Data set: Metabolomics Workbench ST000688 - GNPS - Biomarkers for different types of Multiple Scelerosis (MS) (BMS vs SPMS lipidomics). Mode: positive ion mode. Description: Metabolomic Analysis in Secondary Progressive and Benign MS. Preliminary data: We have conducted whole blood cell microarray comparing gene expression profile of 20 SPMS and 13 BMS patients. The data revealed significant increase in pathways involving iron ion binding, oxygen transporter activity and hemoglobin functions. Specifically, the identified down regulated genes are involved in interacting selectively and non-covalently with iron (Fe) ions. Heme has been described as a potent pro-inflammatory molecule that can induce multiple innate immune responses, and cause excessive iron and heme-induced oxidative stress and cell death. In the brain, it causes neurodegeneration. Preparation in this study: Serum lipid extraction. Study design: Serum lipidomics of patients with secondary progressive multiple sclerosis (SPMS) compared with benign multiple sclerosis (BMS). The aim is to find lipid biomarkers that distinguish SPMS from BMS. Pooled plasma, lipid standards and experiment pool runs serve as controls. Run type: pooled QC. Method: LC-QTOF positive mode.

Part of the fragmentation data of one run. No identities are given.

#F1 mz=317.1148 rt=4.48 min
- 317.1143(100)
- 299.1458(11)
- 292.9835(3)
- 274.9962(5)
- 274.9742(32)
- 274.8922(3)
- 272.2195(3)
- 258.2524(5)
- 256.9644(93)
- 215.0232(2)
- 196.9179(7)
- 172.9403(3)
- 128.9543(3)
- 98.9763(12)

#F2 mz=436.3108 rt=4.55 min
- 436.3090(100)
- 419.1619(19)
- 394.2959(28)
- 392.2812(3)
- 391.2832(33)
- 380.2861(7)
- 376.2861(65)
- 376.2101(4)
- 374.2745(10)
- 261.1502(5)
- 184.0773(3)
- 167.0357(7)
- 149.0219(46)
- 57.0696(3)

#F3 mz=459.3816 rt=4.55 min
- 459.3812(100)
- 405.3255(4)
- 361.0944(3)
- 305.2624(4)
- 305.2406(7)
- 301.1414(13)
- 207.1002(14)

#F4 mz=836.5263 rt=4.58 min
- 836.5283(100)
- 819.5337(1)
- 819.5001(3)
- 777.4669(13)
- 763.4323(3)
- 748.4479(1)
- 707.3708(1)
- 689.3797(1)
- 653.4700(5)
- 651.5208(1)
- 618.3487(1)
- 545.2664(1)
- 512.4399(2)
- 219.1741(1)

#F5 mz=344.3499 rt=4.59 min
- 344.3492(100)
- 328.0851(3)
- 327.2029(12)
- 327.0773(58)
- 327.0104(12)
- 262.9810(5)
- 250.9973(9)
- 229.1007(2)
- 174.9923(3)
- 152.0612(3)
- 151.0490(2)
- 104.9921(2)
- 98.9839(4)
- 89.0617(3)

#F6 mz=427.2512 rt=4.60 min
- 427.2519(100)
- 329.1398(2)
- 279.0966(2)
- 279.0542(2)
- 265.0762(3)
- 263.0583(3)
- 261.0780(3)
- 247.0636(11)
- 210.9940(3)
- 197.0099(1)
- 194.9958(7)
- 180.9791(7)
- 178.9998(19)
- 164.9841(13)

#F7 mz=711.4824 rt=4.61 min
- 711.4808(100)
- 694.4885(3)
- 653.3096(3)
- 652.4039(28)
- 651.2515(1)
- 621.3089(2)
- 528.4139(3)
- 475.2532(3)
- 89.1159(3)
- 88.1124(7)

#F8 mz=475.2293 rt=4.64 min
- 475.2285(58)
- 419.2549(4)
- 419.1655(100)
- 418.1626(29)
- 417.1571(6)
- 363.2002(6)
- 363.1024(8)
- 362.1009(5)
- 231.0077(3)
- 229.0016(4)
- 165.0306(3)
- 149.0259(4)
- 148.0232(4)
- 147.0209(7)

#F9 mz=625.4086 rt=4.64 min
- 625.4077(100)
- 607.3859(2)
- 569.2584(5)
- 565.2451(46)
- 565.2022(2)
- 512.1893(3)
- 509.1842(14)
- 455.1308(3)
- 453.1237(4)
- 335.1740(4)
- 279.1115(4)
- 223.0477(5)
- 119.0857(31)
- 105.0711(3)

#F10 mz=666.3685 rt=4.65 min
- 666.3674(100)
- 621.3101(96)
- 565.2465(8)
- 509.1836(13)
- 453.1239(3)
- 433.1526(3)
- 335.1759(2)

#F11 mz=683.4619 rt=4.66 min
- 683.4607(6)
- 643.2927(17)
- 623.3165(100)
- 622.3135(19)
- 621.3095(4)
- 567.2521(11)
- 566.2522(3)
- 511.1915(10)
- 510.1904(8)
- 455.1313(3)
- 454.1263(3)
- 336.1817(3)

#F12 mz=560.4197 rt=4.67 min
- 560.4227(100)
- 558.6865(1)
- 543.4619(4)
- 543.3943(3)
- 525.4185(1)
- 524.4561(2)
- 429.3611(2)
- 397.2912(2)
- 383.3206(1)
- 361.1904(4)
- 279.2298(2)
- 185.0831(2)
- 165.0911(4)
- 88.1127(33)

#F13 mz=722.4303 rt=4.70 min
- 722.4254(79)
- 621.3099(100)
- 565.2471(7)
- 509.1846(11)
- 453.1218(2)
- 433.1530(2)
- 335.1761(2)
- 102.1282(26)

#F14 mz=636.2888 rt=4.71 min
- 636.2935(24)
- 621.3097(100)
- 619.4821(11)
- 601.4789(11)
- 565.2403(25)
- 544.4852(10)
- 522.9575(10)
- 509.1840(9)
- 453.1284(15)
- 219.1769(15)
- 184.0732(16)

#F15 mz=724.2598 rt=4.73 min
- 724.2571(26)
- 683.2308(92)
- 667.1977(4)
- 623.3154(100)
- 622.3126(33)
- 621.3082(8)
- 567.2538(5)
- 565.2422(2)
- 511.1906(6)
- 510.1891(5)
- 509.1847(3)
- 184.0725(14)
- 103.1313(7)
- 102.1278(21)

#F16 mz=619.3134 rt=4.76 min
- 601.5075(22)
- 565.2493(66)
- 525.8802(25)
- 509.1819(100)
- 453.1195(33)
- 431.1422(27)
- 397.0666(15)
- 337.1558(16)
- 279.1116(10)
- 271.2075(14)
- 265.0937(11)
- 241.0697(22)
- 239.0444(14)
- 223.0498(41)

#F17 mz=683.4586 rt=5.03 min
- 683.4619(100)
- 643.2870(15)
- 624.4351(9)
- 623.4667(7)
- 623.4216(6)
- 623.3135(85)
- 622.3136(24)
- 567.2533(22)
- 511.1898(6)
- 510.1913(13)
- 509.1870(6)
- 500.4409(14)
- 336.1786(6)
- 59.0626(9)

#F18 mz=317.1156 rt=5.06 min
- 317.1170(26)
- 274.9755(11)
- 256.9982(4)
- 256.9647(100)
- 98.9753(8)

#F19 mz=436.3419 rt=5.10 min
- 436.3459(100)
- 427.8194(8)
- 419.1666(9)
- 406.2326(15)
- 391.2837(74)
- 363.1712(7)
- 279.1773(8)
- 279.1561(4)
- 184.0729(18)
- 167.0365(12)
- 149.0228(80)
- 71.0871(3)

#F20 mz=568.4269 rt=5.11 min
- 568.4320(100)
- 551.4439(15)
- 550.4402(2)
- 508.3308(9)
- 476.3883(7)
- 476.3636(2)
- 430.3233(4)
- 401.3044(4)
- 157.1053(3)
- 135.0799(2)
- 123.1182(1)
- 105.0683(1)
- 59.0638(1)

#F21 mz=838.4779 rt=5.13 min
- 838.4778(100)
- 822.5062(2)
- 820.5874(2)
- 808.4297(3)
- 782.4289(2)
- 779.5970(2)
- 779.4824(27)
- 778.4921(3)
- 753.4460(2)
- 698.5186(8)
- 697.5236(6)
- 655.4891(25)
- 639.4933(3)
- 184.0739(5)

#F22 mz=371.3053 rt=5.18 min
- 268.2590(61)
- 267.0068(13)
- 259.1910(32)
- 241.1794(59)
- 147.0661(26)
- 129.0537(100)
- 111.0456(40)
- 101.0587(30)
- 73.0500(9)
- 71.0887(9)
- 69.0838(9)
- 59.0619(12)
- 57.0766(24)
- 55.0569(6)

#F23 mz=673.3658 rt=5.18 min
- 673.3583(92)
- 560.0596(45)
- 519.9898(14)
- 264.2719(3)
- 184.0732(100)

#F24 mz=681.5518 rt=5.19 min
- 681.5521(100)
- 622.4775(34)
- 621.3098(6)
- 565.2480(2)
- 509.1823(1)
- 498.4863(18)
- 492.4760(2)
- 474.4639(1)
- 468.4734(2)

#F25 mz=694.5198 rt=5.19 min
- 694.5181(100)
- 692.7803(1)
- 665.4787(4)
- 664.9794(9)
- 654.4153(5)
- 579.5322(2)
- 498.4893(1)
- 493.4839(1)
- 492.4777(11)
- 475.4706(2)
- 474.4648(10)
- 449.2830(1)
- 448.7815(3)
- 346.0127(1)

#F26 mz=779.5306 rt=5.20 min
- 779.5324(100)
- 773.5002(3)
- 697.5254(94)
- 638.4525(31)
- 514.4589(14)
- 184.0731(8)
- 104.1068(3)

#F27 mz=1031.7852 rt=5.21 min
- 1031.7849(100)
- 1028.9352(2)
- 1028.4735(2)
- 837.4835(3)
- 786.1017(1)
- 786.0540(2)
- 697.5177(2)
- 695.0614(1)
- 695.0204(4)
- 694.5182(12)
- 665.4902(1)
- 664.9788(1)
- 492.4885(1)
- 198.0920(1)

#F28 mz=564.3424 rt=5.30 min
- 564.3417(100)
- 346.1759(54)
- 260.1638(26)
- 219.1738(72)
- 217.1580(3)
- 203.1426(2)

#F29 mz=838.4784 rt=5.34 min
- 838.4880(100)
- 820.5876(9)
- 780.5376(2)
- 779.6163(1)
- 778.5231(3)
- 778.4764(7)
- 724.5471(3)
- 723.5553(2)
- 723.5374(4)
- 664.4653(5)
- 184.0746(9)
- 86.0962(1)

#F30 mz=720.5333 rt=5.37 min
- 720.5328(100)
- 691.4965(4)
- 690.9939(7)
- 681.4450(2)
- 680.4312(3)
- 654.4151(1)
- 621.3459(7)
- 524.5054(1)
- 518.4934(8)
- 501.4811(1)
- 500.4812(9)
- 461.7870(2)
- 280.2645(1)
- 184.0732(4)

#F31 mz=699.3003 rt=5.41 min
- 654.4434(27)
- 653.4403(3)
- 640.4660(100)
- 639.4523(2)
- 520.3762(3)
- 516.4733(50)
- 494.4934(5)
- 184.0740(3)
- 146.9812(4)
- 120.0892(4)
- 119.0852(11)

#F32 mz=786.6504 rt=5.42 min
- 786.6467(100)
- 768.5699(2)
- 728.5237(2)
- 727.4342(2)
- 723.5422(3)
- 715.5765(5)
- 701.5523(2)
- 600.5034(2)
- 568.3380(4)
- 350.1700(5)
- 219.1759(2)
- 198.0889(4)
- 184.0727(29)
- 86.0974(10)

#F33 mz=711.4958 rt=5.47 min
- 652.4683(100)
- 528.4755(65)
- 146.9816(2)
- 59.0624(3)

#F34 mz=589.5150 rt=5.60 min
- 589.5148(100)
- 501.4413(4)
- 95.0823(1)
- 83.0873(1)
- 81.0700(1)
- 67.0554(2)

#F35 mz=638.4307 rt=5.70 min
- 638.4329(22)
- 621.3087(100)
- 565.2476(18)
- 509.1849(31)
- 453.1227(7)
- 335.1779(7)
- 279.1127(7)
- 271.2040(5)
- 223.0516(3)
- 88.1133(3)

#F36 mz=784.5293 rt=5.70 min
- 728.4597(2)
- 725.4709(10)
- 643.4769(3)
- 601.4789(13)
- 570.4543(3)
- 219.1744(100)
- 203.1418(2)
- 186.0785(2)
- 185.0785(4)
- 184.0731(32)

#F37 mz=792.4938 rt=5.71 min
- 792.4921(50)
- 790.0362(3)
- 789.9946(5)
- 775.5618(6)
- 733.4173(21)
- 587.4836(3)
- 542.3176(3)
- 490.2866(12)
- 431.2150(6)
- 409.1737(3)
- 339.2922(5)
- 219.1723(3)
- 184.0728(100)
- 162.9560(3)

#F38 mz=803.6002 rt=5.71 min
- 786.5323(23)
- 744.4639(13)
- 730.4682(3)
- 620.4749(11)
- 221.1808(21)
- 220.1778(80)
- 219.1744(100)
- 203.1416(2)
- 184.0732(7)

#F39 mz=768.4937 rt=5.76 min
- 768.4875(64)
- 766.1276(3)
- 709.4998(7)
- 709.4224(81)
- 627.5377(4)
- 585.4272(7)
- 547.4733(5)
- 184.0729(100)
- 162.9550(8)

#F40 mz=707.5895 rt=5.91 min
- 707.5865(100)
- 689.5770(1)
- 502.5012(1)
- 188.0821(1)
- 187.0806(4)
- 186.0774(15)
- 185.0759(13)
- 184.0731(34)
- 125.0001(2)

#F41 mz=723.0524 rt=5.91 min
- 723.0479(100)
- 694.0151(2)
- 693.5123(9)
- 682.4492(3)
- 521.5127(5)
- 520.5083(5)
- 504.4966(1)
- 503.4989(4)
- 502.4977(5)
- 463.2988(1)
- 462.7994(1)
- 280.2623(2)
- 264.2705(2)
- 184.0723(1)

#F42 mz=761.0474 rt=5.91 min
- 761.0367(100)
- 703.5743(47)
- 697.4839(4)
- 686.2513(4)
- 682.4418(6)
- 652.4379(5)
- 633.4228(4)
- 632.9193(6)
- 597.4861(6)
- 524.3109(9)
- 520.5070(5)
- 478.3270(7)
- 313.2710(4)
- 184.0731(22)

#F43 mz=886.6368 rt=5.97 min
- 886.6387(100)
- 828.5503(4)
- 826.5281(1)
- 804.5492(14)
- 769.4783(1)
- 745.4775(2)
- 703.5733(13)
- 645.4868(1)
- 621.4850(2)
- 367.1385(1)
- 184.0727(12)
- 104.1073(1)

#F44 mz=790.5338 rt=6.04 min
- 790.5399(100)
- 778.5341(1)
- 752.5811(1)
- 751.5710(1)
- 731.4634(13)
- 649.5150(1)
- 607.4703(15)
- 604.5387(1)
- 601.5076(1)
- 585.4863(1)
- 404.3899(2)
- 369.3525(7)
- 184.0729(8)
- 146.9811(1)

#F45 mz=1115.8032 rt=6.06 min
- 1115.8180(100)
- 1112.7333(1)
- 804.5565(2)
- 778.5325(3)
- 752.5743(5)
- 751.5736(34)
- 735.5821(1)
- 726.5626(3)
- 725.5575(14)
- 693.5037(1)
- 692.5034(3)
- 666.4843(2)
- 666.4722(2)
- 596.4295(1)

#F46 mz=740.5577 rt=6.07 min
- 740.5484(100)
- 681.5006(2)
- 599.5024(66)
- 184.0728(17)

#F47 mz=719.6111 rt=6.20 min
- 701.5871(4)
- 186.0779(13)
- 185.0765(31)
- 184.0737(100)
- 125.0001(2)

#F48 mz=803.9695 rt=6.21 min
- 801.9852(7)
- 783.5639(3)
- 782.5670(2)
- 745.4784(100)
- 621.4866(95)
- 619.4730(2)
- 599.5040(9)
- 489.2335(3)
- 185.0757(8)
- 184.0731(56)
- 146.9811(7)
- 86.0975(5)

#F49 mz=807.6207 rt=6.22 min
- 804.9746(13)
- 497.3435(2)
- 185.0752(39)
- 184.9577(2)
- 184.0730(100)
- 125.0002(7)
- 86.0979(3)

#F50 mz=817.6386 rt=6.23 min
- 817.6430(100)
- 807.5757(2)
- 806.5672(7)
- 805.5492(1)
- 804.5517(2)
- 770.4853(2)
- 769.4825(2)
- 759.5807(2)
- 746.5677(8)
- 634.4847(2)
- 198.0883(2)
- 185.0757(2)
- 184.0732(19)
- 86.0975(5)

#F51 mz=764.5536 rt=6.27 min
- 623.5034(100)
- 579.5339(13)
- 184.0731(7)

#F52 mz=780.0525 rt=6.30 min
- 778.0471(4)
- 760.5756(5)
- 759.5722(9)
- 758.5692(6)
- 721.4760(100)
- 597.4846(79)
- 575.5026(16)
- 184.0723(21)
- 146.9811(12)

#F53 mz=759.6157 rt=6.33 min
- 757.1310(12)
- 497.3427(3)
- 185.0744(30)
- 184.9563(8)
- 184.0724(100)
- 124.9996(8)
- 86.0974(4)

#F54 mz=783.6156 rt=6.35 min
- 781.0479(8)
- 185.0752(39)
- 184.0726(100)
- 124.9996(6)
- 86.0969(2)

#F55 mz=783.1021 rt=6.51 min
- 781.0474(3)
- 185.0760(16)
- 184.0733(100)
- 124.9995(2)

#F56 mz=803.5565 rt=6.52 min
- 803.5582(100)
- 785.5909(6)
- 763.4550(2)
- 675.4354(3)
- 662.4332(3)
- 601.5170(6)
- 528.3443(9)
- 504.3421(4)
- 502.3295(7)
- 479.3311(2)
- 478.3299(7)
- 185.0759(7)
- 184.0725(18)
- 124.9998(2)

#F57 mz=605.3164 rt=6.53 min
- 605.3155(100)
- 603.6038(1)
- 603.3816(1)
- 575.3040(37)
- 441.2852(1)
- 347.1769(2)
- 305.0332(1)
- 117.0103(9)

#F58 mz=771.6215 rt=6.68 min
- 769.1025(3)
- 187.0805(3)
- 186.0767(22)
- 185.0757(31)
- 184.0724(100)
- 124.9996(2)

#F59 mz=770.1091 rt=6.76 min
- 768.1133(2)
- 761.5895(2)
- 760.5786(3)
- 629.5393(2)
- 186.0768(6)
- 185.0759(21)
- 184.0728(100)
- 124.9991(3)

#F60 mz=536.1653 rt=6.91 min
- 536.1657(76)
- 519.1407(23)
- 503.1064(36)
- 415.0356(27)
- 399.0059(4)
- 359.0264(5)
- 341.0178(10)
- 326.9675(16)
- 299.0606(21)
- 281.0507(100)
- 265.0197(5)
- 221.0844(8)
- 149.0430(7)
- 147.0657(11)

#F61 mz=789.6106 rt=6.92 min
- 789.6099(100)
- 787.0659(1)
- 786.6017(1)
- 187.0804(1)
- 186.0779(9)
- 185.0765(12)
- 184.0736(28)
- 124.9996(1)

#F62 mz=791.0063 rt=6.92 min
- 789.0410(5)
- 788.0449(3)
- 650.5515(2)
- 606.5468(5)
- 605.5475(2)
- 188.0829(4)
- 187.0810(12)
- 186.0780(44)
- 185.0763(52)
- 184.0731(100)
- 166.0617(3)
- 86.0982(3)

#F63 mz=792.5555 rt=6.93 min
- 792.5651(100)
- 651.5350(94)
- 184.0730(11)

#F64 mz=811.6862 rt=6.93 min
- 808.9929(12)
- 525.3748(2)
- 524.3698(2)
- 185.0750(37)
- 184.9574(2)
- 184.0730(100)
- 124.9999(7)
- 86.0974(3)

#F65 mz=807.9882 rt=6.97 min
- 805.9727(4)
- 788.6099(2)
- 787.6050(9)
- 786.6000(3)
- 749.5095(100)
- 625.5165(79)
- 603.5337(18)
- 185.0764(6)
- 184.0732(39)
- 146.9815(11)

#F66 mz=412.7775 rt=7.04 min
- 412.7787(34)
- 341.2370(3)
- 338.2065(2)
- 337.2040(21)
- 323.2262(6)
- 320.1982(13)
- 319.1943(100)
- 163.0151(7)
- 124.9996(5)
- 86.0965(4)

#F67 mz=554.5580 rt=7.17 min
- 536.5308(100)
- 534.5237(4)
- 518.5214(10)
- 506.5194(2)
- 284.2849(3)
- 283.2820(6)
- 282.2788(3)
- 266.2746(22)
- 265.2711(42)
- 264.2676(26)
- 254.2757(2)
- 253.2715(4)
- 252.2663(2)

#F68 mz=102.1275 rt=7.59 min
- 102.1293(100)
- 74.0979(6)
- 72.0819(2)
- 61.0673(1)
- 60.0840(39)
- 60.0466(42)
- 58.0670(8)
- 57.0769(1)

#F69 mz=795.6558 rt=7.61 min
- 793.0696(3)
- 736.5622(100)
- 612.5696(54)
- 184.0724(3)

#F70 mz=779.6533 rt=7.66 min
- 779.6584(100)
- 721.4800(3)
- 720.5837(20)
- 638.5743(2)
- 599.6052(3)
- 596.5942(9)
- 393.2907(2)
- 392.2878(2)
- 389.3041(2)
- 388.2880(2)
- 387.2852(2)
- 251.2573(2)
- 250.2489(3)
- 184.0718(2)

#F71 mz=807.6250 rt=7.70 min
- 807.6344(100)
- 799.6706(1)
- 748.6069(2)
- 748.5621(24)
- 748.4988(2)
- 624.5673(15)
- 624.5042(2)
- 185.0743(1)
- 184.0723(9)

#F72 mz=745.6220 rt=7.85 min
- 745.6123(100)
- 727.6174(12)
- 684.5698(3)
- 604.6001(45)
- 604.5330(2)
- 586.5896(23)
- 392.3940(3)
- 364.3759(2)
- 264.2664(2)
- 184.0737(14)

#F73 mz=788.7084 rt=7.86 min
- 786.1310(5)
- 770.6624(8)
- 185.0763(29)
- 184.0735(100)
- 125.0001(4)

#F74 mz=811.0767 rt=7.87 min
- 793.6724(52)
- 792.6726(16)
- 787.6678(4)
- 752.5834(92)
- 751.5795(67)
- 750.5793(5)
- 631.6209(20)
- 630.6187(13)
- 628.5905(41)
- 627.5874(45)
- 626.5852(9)
- 264.2689(13)
- 185.0766(4)
- 184.0732(100)

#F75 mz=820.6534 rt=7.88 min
- 820.6496(100)
- 813.6861(1)
- 791.6150(1)
- 791.1160(4)
- 790.6151(1)
- 762.5949(1)
- 761.6210(11)
- 761.5453(4)
- 637.6285(5)
- 637.5498(1)
- 631.6227(1)
- 613.6121(2)
- 612.6022(2)
- 184.0730(14)

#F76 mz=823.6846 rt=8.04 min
- 764.5950(100)
- 640.6016(50)
- 184.0729(3)

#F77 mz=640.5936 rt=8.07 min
- 623.5512(9)
- 605.5410(100)
- 604.5408(4)
- 603.5339(5)
- 341.2954(31)
- 340.2929(53)
- 339.2893(28)

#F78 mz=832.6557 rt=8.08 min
- 832.6579(100)
- 803.1202(2)
- 773.5780(1)
- 773.5053(9)
- 691.6017(1)
- 649.5142(8)
- 630.6148(1)
- 627.5312(1)
- 612.6053(1)
- 474.3668(1)
- 472.3560(1)
- 387.2854(1)
- 359.2566(2)
- 184.0728(6)

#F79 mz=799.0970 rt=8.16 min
- 781.6713(100)
- 780.6651(24)
- 637.6298(7)
- 619.6219(40)
- 618.6159(18)
- 603.6283(5)
- 601.6132(12)
- 600.6061(7)
- 444.3293(3)
- 282.2769(4)
- 265.2710(9)
- 264.2680(22)
- 250.2502(5)
- 184.0721(66)

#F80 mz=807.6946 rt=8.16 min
- 807.6903(100)
- 748.6160(20)
- 748.5631(4)
- 748.4860(2)
- 624.6233(8)
- 624.5670(3)
- 624.4974(1)
- 600.6060(1)
- 594.6153(1)
- 184.0722(2)

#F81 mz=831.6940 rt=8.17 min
- 831.6948(100)
- 824.6616(1)
- 823.6680(1)
- 813.6888(2)
- 772.4918(1)
- 748.6173(1)
- 669.6570(21)
- 668.6504(3)
- 651.6470(8)
- 650.6407(1)
- 648.4991(1)
- 633.6356(1)
- 185.0760(1)
- 184.0722(19)

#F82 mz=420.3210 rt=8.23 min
- 420.3192(100)
- 411.8150(8)
- 411.3147(25)
- 343.0437(6)
- 338.9739(8)
- 325.0378(14)
- 322.3453(14)
- 313.0054(5)
- 297.0065(7)
- 264.2670(5)
- 240.0321(7)
- 222.0197(6)
- 162.9462(12)
- 86.0991(4)

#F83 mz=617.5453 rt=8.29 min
- 617.5496(100)
- 615.6224(5)
- 599.5958(21)
- 587.6275(4)
- 587.5939(6)
- 335.3329(10)
- 281.2634(11)
- 268.2613(4)
- 265.2747(6)
- 264.2704(10)
- 263.2564(31)
- 262.2520(36)
- 251.2530(17)
- 250.2515(19)

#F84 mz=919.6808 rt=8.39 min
- 919.6829(100)
- 838.6940(3)
- 837.6801(96)
- 778.6055(23)
- 654.6115(8)
- 104.1071(3)

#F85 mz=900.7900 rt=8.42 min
- 900.7852(100)
- 897.8786(1)
- 841.6035(20)
- 840.6941(1)
- 840.5929(1)
- 829.7123(5)
- 717.6120(4)
- 695.6285(2)
- 198.0883(3)
- 184.0727(3)
- 86.0969(6)
- 71.0740(1)

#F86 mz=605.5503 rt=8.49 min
- 587.5938(40)
- 575.5946(9)
- 283.2829(12)
- 282.2788(13)
- 265.2715(88)
- 264.2682(100)
- 255.2507(6)
- 254.2471(8)
- 253.2711(7)
- 252.2679(9)
- 251.2557(6)
- 250.2524(8)
- 237.2399(33)
- 236.2365(52)

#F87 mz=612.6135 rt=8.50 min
- 612.6064(100)
- 264.2676(83)
- 262.2544(2)

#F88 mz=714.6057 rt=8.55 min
- 714.5991(100)
- 696.6119(10)
- 655.4759(2)
- 580.5293(2)
- 369.3503(66)
- 367.3346(4)
- 313.2789(2)
- 312.2630(2)
- 295.2229(3)
- 277.2140(2)
- 189.1613(2)
- 161.1301(2)
- 149.1283(2)
- 147.1148(3)

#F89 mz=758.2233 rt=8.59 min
- 758.2190(100)
- 756.1194(1)
- 503.1060(13)
- 429.0865(8)
- 415.0348(6)
- 359.0287(2)
- 355.0689(6)
- 341.0163(7)
- 326.9644(1)
- 299.0614(5)
- 281.0501(15)
- 221.0827(3)
- 184.0723(48)
- 147.0641(2)

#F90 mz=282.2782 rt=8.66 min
- 282.2786(100)
- 264.2068(1)
- 208.0988(2)
- 207.0878(2)
- 196.9689(2)
- 180.9767(10)
- 162.0043(4)
- 152.0302(9)
- 151.0280(16)
- 150.0276(10)
- 149.0205(4)
- 121.0257(1)
- 114.9607(2)

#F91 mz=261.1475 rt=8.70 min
- 219.0851(18)
- 205.0963(6)
- 201.0624(31)
- 178.0476(16)
- 177.0429(16)
- 160.0375(55)
- 159.0479(10)
- 159.0338(62)
- 141.0076(28)
- 140.0033(60)
- 99.9789(22)
- 98.9751(100)
